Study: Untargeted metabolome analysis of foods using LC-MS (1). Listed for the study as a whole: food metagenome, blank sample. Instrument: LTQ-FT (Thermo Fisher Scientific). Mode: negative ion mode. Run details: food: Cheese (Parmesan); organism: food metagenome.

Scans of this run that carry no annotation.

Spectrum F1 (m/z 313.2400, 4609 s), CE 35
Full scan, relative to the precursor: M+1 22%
166.968[0.040],169.189[0.024],171.071[0.051],181.139[0.051],185.121[0.184],197.140[0.022],199.188[0.040],200.970[0.030],211.209[0.025],239.186[0.062],249.965[0.031],251.247[0.079],254.905[0.020],267.086[0.043],269.215[0.109],269.972[0.033],277.255[0.167],283.327[0.031],293.182[0.120],295.322[1.000],296.270[0.023],297.145[0.030]

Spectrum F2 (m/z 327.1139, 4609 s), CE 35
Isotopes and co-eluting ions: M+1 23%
184.025[0.025],227.068[0.024],283.137[1.000],284.284[0.123],291.192[0.031],308.775[0.121]

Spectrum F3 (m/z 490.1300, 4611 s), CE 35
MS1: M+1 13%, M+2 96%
454.197[1.000],455.326[0.032]

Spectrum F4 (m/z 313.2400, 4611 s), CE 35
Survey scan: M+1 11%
170.986[0.056],185.137[0.120],199.195[0.027],201.156[0.068],211.219[0.035],227.162[0.022],249.223[0.028],251.214[0.035],253.181[0.044],265.326[0.032],267.205[0.039],270.087[0.022],277.254[0.191],293.239[0.069],295.366[1.000],297.034[0.034]

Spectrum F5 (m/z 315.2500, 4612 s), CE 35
127.052[0.029],170.892[0.048],227.009[0.029],241.263[0.042],251.310[0.023],253.186[0.034],255.178[0.043],267.257[0.022],271.101[0.127],279.234[0.036],293.250[0.050],295.260[0.077],297.251[1.000],298.304[0.047],300.980[0.038]

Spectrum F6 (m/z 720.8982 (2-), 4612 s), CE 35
290.161[1.000],291.248[0.068],476.302[0.038],483.577[0.038],493.301[0.083],515.377[0.035],519.238[0.036],536.588[0.060],563.253[0.066],581.333[0.831],660.702[0.031],675.134[0.062],677.162[0.120],684.531[0.134],685.214[0.081],701.257[0.036],703.523[0.075],711.945[0.081],860.472[0.379],861.585[0.036],1151.661[0.273],1152.688[0.168]

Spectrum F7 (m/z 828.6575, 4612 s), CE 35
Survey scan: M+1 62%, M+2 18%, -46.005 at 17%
301.205[0.027],470.532[0.039],553.409[0.052],585.106[0.026],670.482[0.080],697.266[0.031],756.394[0.035],770.934[0.031],782.566[1.000],792.396[0.104],819.455[0.022]

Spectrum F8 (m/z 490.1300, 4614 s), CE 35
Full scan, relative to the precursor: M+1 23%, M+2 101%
445.415[0.026],454.200[1.000],455.368[0.028]

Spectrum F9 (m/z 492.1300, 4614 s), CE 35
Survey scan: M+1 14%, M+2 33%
454.183[0.430],455.220[0.157],456.240[1.000],457.261[0.023]

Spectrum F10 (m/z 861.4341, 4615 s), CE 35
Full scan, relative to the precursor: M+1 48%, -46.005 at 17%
480.350[0.031],577.514[0.023],590.552[0.036],680.797[0.029],698.426[0.064],745.772[0.128],772.813[0.064],800.828[0.161],801.830[0.046],815.039[1.000],815.679[0.020],825.027[0.045],834.171[0.022],842.551[0.050],843.625[0.138]

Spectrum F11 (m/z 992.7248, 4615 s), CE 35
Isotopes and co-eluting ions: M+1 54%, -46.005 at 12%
589.219[0.153],597.520[0.195],600.301[0.090],698.820[0.060],807.435[0.126],808.499[0.063],830.334[0.118],872.329[0.077],886.498[0.073],900.000[0.068],935.219[0.067],940.441[0.249],946.153[1.000],975.412[0.140]

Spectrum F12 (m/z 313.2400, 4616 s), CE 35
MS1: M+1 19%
127.017[0.022],130.121[0.021],171.104[0.069],183.229[0.046],185.137[0.222],199.178[0.058],201.119[0.123],211.224[0.085],237.205[0.022],239.141[0.022],251.308[0.085],267.068[0.021],269.190[0.090],277.215[0.283],293.345[0.191],295.252[1.000]
